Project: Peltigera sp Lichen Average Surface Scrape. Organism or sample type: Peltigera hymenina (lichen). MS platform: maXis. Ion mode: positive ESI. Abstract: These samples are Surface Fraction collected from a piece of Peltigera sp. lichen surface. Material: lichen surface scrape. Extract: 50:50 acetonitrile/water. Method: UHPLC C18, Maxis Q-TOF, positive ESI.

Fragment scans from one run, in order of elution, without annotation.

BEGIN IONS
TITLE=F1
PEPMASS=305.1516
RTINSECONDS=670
54.007 80
99.914 100
108.054 70
138.042 56
140.096 61
141.082 58
161.091 75
170.805 64
200.157 56
201.995 61
225.982 87
232.088 66
238.954 56
244.045 63
245.902 70
247.036 64
253.890 61
257.120 64
263.145 72
264.995 77
272.141 75
303.149 72
END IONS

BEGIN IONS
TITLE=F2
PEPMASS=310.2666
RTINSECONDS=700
135.127 7
171.047 6
180.065 7
188.142 8
194.243 7
210.016 7
210.993 6
215.094 7
217.195 6
235.094 7
237.023 8
237.140 8
243.909 6
272.165 6
278.954 8
282.081 7
284.037 6
284.144 6
285.205 8
296.906 8
308.090 8
310.269 100
END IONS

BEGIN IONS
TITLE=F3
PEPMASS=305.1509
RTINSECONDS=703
48.984 85
110.083 60
118.079 55
128.966 66
149.031 63
158.976 55
163.108 71
193.077 60
207.879 64
208.844 56
245.115 80
256.261 99
264.902 62
265.887 66
273.065 60
281.902 62
282.125 55
285.168 71
289.910 56
290.694 58
294.985 100
303.170 81
END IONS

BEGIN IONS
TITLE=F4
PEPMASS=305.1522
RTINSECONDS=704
86.020 3
107.959 2
138.051 3
143.991 3
157.057 2
158.880 3
176.972 2
223.057 2
227.883 2
242.865 2
247.932 3
257.257 3
257.963 3
261.221 4
263.904 2
283.929 2
286.925 3
289.074 3
289.703 3
290.083 2
303.089 2
305.155 100
END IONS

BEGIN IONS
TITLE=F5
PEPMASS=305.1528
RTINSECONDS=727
138.049 3
139.061 4
150.054 3
151.058 5
152.067 5
188.038 7
212.879 3
218.279 4
229.081 4
245.902 4
254.805 4
260.893 3
263.878 3
283.132 4
287.111 4
289.026 4
289.971 3
298.235 4
302.302 4
302.978 3
303.133 30
305.156 100
END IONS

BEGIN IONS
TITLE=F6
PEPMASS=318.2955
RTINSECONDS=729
71.028 5
95.084 5
106.089 5
111.041 5
116.012 6
129.051 5
134.155 5
153.126 5
159.116 5
193.966 5
226.092 6
252.272 5
267.261 5
282.280 9
293.091 6
293.953 5
296.076 5
300.288 21
301.300 6
315.725 5
315.757 5
316.320 100
END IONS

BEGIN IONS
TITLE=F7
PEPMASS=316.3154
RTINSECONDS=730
45.002 60
106.084 86
119.126 52
153.054 58
153.117 56
163.019 64
181.846 75
199.156 68
205.130 60
236.120 58
268.813 66
272.868 56
278.114 55
280.202 56
282.277 98
283.289 90
284.846 70
286.871 57
291.896 68
292.901 58
300.287 100
314.302 64
END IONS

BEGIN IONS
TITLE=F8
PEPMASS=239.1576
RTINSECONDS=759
111.039 7
131.077 9
133.094 6
134.070 6
140.070 6
142.982 6
143.099 7
151.113 7
152.093 7
167.857 7
174.143 6
178.926 6
193.913 7
195.906 6
211.901 8
214.919 11
220.936 7
221.161 8
225.139 8
237.112 7
237.179 6
239.159 100
END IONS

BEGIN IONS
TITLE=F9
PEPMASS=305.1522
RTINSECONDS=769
133.858 15
144.866 16
158.991 15
167.997 19
209.062 16
224.832 21
227.055 20
243.281 19
245.079 100
245.891 17
246.080 20
248.051 15
262.861 20
262.913 17
263.924 22
265.952 18
266.127 15
278.167 16
286.080 17
288.155 16
288.881 15
303.140 20
END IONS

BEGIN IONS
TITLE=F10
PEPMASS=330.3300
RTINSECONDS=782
66.002 8
98.983 7
135.055 8
139.120 8
141.873 7
143.053 8
175.936 8
189.164 7
231.148 7
232.185 7
237.884 8
261.130 8
266.858 8
279.110 9
299.104 9
304.929 7
311.231 8
312.289 8
312.329 7
313.208 8
327.247 9
330.335 100
END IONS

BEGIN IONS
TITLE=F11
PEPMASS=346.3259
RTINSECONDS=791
68.005 16
126.022 11
165.051 10
222.950 12
226.018 13
240.224 17
256.765 11
263.972 10
276.169 10
298.312 24
305.169 13
305.194 9
311.165 10
317.205 13
321.848 10
322.030 9
325.960 14
329.141 10
334.051 10
343.226 9
344.350 18
346.331 100
END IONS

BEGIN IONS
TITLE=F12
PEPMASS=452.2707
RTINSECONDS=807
134.180 7
179.099 7
206.200 9
216.064 6
217.899 7
225.841 7
234.962 8
236.077 8
238.142 9
239.162 10
255.128 9
257.145 7
311.256 100
312.269 17
313.266 7
316.853 8
320.663 7
370.675 9
407.788 7
437.365 7
447.728 10
450.225 9
END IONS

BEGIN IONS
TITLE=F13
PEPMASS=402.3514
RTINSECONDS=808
95.088 4
105.864 4
141.129 4
150.028 3
214.916 4
257.816 5
283.263 100
284.266 26
285.124 5
285.265 9
286.271 5
309.801 3
325.870 3
329.997 4
330.210 4
355.255 4
364.908 4
366.134 4
399.340 4
400.339 4
400.447 4
402.357 97
END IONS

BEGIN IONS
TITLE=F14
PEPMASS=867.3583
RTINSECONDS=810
163.037 3
164.877 4
234.039 4
244.008 4
245.091 4
291.203 3
311.264 3
344.027 4
377.857 3
403.768 4
416.744 4
437.200 6
445.739 4
453.167 100
454.169 30
455.163 11
456.148 6
580.146 4
604.182 5
640.393 4
690.124 3
724.856 4
END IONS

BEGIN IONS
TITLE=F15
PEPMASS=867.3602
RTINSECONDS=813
151.891 5
193.822 6
217.755 5
226.102 6
239.791 7
257.180 6
264.043 5
364.976 5
404.940 6
409.784 6
437.177 6
438.208 6
445.978 6
453.109 6
453.169 100
453.244 8
453.445 5
454.173 33
455.173 10
456.164 10
465.230 6
741.843 7
END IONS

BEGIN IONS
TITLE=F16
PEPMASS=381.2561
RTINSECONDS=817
105.070 7
127.881 5
171.059 18
173.062 7
173.088 9
175.068 6
184.875 8
211.151 6
217.110 7
235.930 7
247.146 7
257.196 8
296.954 5
313.029 6
323.206 6
331.216 7
341.227 8
359.888 9
378.325 5
379.309 5
379.658 7
381.261 100
END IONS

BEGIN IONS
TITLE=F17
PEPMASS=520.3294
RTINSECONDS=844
104.104 6
125.003 13
165.919 7
166.061 10
183.907 6
184.072 100
185.075 7
197.119 6
216.984 7
220.165 8
250.058 8
271.121 7
444.227 6
463.275 6
482.212 6
483.274 7
485.346 6
500.314 16
501.073 6
503.339 7
518.320 33
520.337 34
END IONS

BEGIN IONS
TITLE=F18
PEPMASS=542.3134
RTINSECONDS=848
146.980 9
184.071 11
212.031 6
223.143 7
226.956 7
248.044 7
312.205 7
329.072 7
335.103 7
338.266 7
351.248 8
435.034 8
435.291 7
440.184 7
480.465 6
483.253 16
484.248 8
484.811 6
491.760 6
534.607 7
540.181 6
542.321 100
END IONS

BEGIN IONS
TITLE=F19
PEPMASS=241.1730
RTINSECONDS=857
79.887 6
109.070 5
116.961 5
144.000 4
151.100 5
161.968 4
175.002 7
175.076 4
196.117 4
199.119 4
199.988 4
200.980 5
202.023 5
207.236 7
212.121 4
213.110 4
216.017 4
223.181 8
238.001 4
239.160 18
241.176 100
END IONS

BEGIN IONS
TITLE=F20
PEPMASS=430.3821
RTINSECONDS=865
88.922 9
111.114 9
123.108 10
127.110 8
161.134 9
183.152 9
192.185 14
214.190 9
232.164 10
245.197 9
256.048 9
264.833 10
275.174 9
285.255 11
310.221 9
311.295 58
312.295 18
313.282 10
361.813 10
397.077 9
428.388 9
430.387 100
END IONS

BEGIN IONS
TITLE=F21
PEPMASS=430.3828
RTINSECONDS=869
54.968 2
136.164 2
225.074 3
226.943 2
238.865 2
265.170 2
272.917 2
277.752 2
292.764 2
311.293 100
312.296 22
313.308 5
319.194 3
337.348 2
338.856 2
339.729 2
409.374 2
422.252 2
425.255 2
427.396 5
428.038 2
428.137 2
END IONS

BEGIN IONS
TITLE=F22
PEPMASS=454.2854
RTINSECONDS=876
99.976 10
142.022 10
173.078 11
227.136 10
231.176 13
274.171 9
274.316 9
313.271 100
314.279 29
315.279 14
320.863 10
328.047 10
342.172 10
362.342 12
393.233 15
412.149 10
415.294 65
416.295 13
432.853 13
434.319 15
435.366 9
436.274 20
END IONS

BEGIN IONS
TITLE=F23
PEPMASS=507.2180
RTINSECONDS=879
90.974 5
105.033 20
106.038 4
117.069 19
122.057 4
123.066 4
134.095 8
175.809 5
188.921 4
216.064 5
224.105 17
225.105 5
238.121 100
238.176 4
239.123 31
252.103 29
256.131 35
257.131 14
451.112 4
451.328 4
489.375 5
504.487 5
END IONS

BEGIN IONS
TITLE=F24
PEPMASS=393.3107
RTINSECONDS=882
125.126 7
139.052 9
182.117 10
199.111 7
201.131 7
203.063 7
214.134 14
217.146 7
225.833 10
228.208 8
249.162 7
253.158 14
265.978 8
268.183 11
269.193 12
270.204 7
286.167 7
291.695 7
369.696 7
375.258 7
391.240 17
393.314 100
END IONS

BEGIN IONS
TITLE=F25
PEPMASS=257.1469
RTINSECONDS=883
51.062 5
133.083 6
139.104 5
142.172 5
165.056 6
173.123 6
177.161 5
179.970 5
183.916 5
195.166 6
195.909 5
210.100 6
213.961 6
228.118 5
228.886 5
233.900 5
235.888 5
235.949 5
236.944 6
250.109 6
255.134 41
257.149 100
END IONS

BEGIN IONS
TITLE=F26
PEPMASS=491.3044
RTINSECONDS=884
95.086 9
145.027 7
170.899 8
173.016 14
223.914 7
224.060 9
255.098 8
255.135 28
257.149 100
258.152 38
259.167 8
272.954 9
273.147 17
275.161 33
276.160 17
285.876 10
313.146 10
384.156 8
413.295 9
426.205 9
475.404 8
491.308 8
END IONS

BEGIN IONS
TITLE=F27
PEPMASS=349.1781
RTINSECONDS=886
127.944 7
161.801 12
165.063 7
198.006 7
231.930 9
233.153 9
248.251 9
251.940 7
255.043 9
257.145 8
279.073 7
282.890 7
285.141 9
285.844 7
302.155 7
326.073 8
343.768 7
347.174 9
349.181 100
END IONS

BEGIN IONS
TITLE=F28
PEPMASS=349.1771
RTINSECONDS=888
73.879 39
128.059 52
215.173 44
239.151 43
252.143 45
265.868 39
274.138 51
289.157 100
290.157 47
314.086 36
332.221 54
END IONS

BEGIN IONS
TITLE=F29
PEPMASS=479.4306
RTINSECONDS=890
155.099 7
227.145 6
262.176 6
277.274 7
295.151 6
321.333 12
339.287 10
365.078 6
367.219 7
379.281 6
419.229 6
421.110 7
421.353 13
426.091 6
434.739 6
442.491 6
461.420 16
462.427 9
472.245 7
476.278 7
476.802 7
479.435 100
END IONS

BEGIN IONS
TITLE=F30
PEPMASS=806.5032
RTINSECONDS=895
194.002 9
327.928 8
334.954 10
407.355 8
415.304 20
433.267 8
434.299 11
445.268 9
479.358 8
496.197 9
543.322 9
590.972 8
613.365 8
626.806 8
693.302 8
723.297 8
752.339 8
772.142 9
788.706 9
799.751 8
804.552 8
806.509 100
END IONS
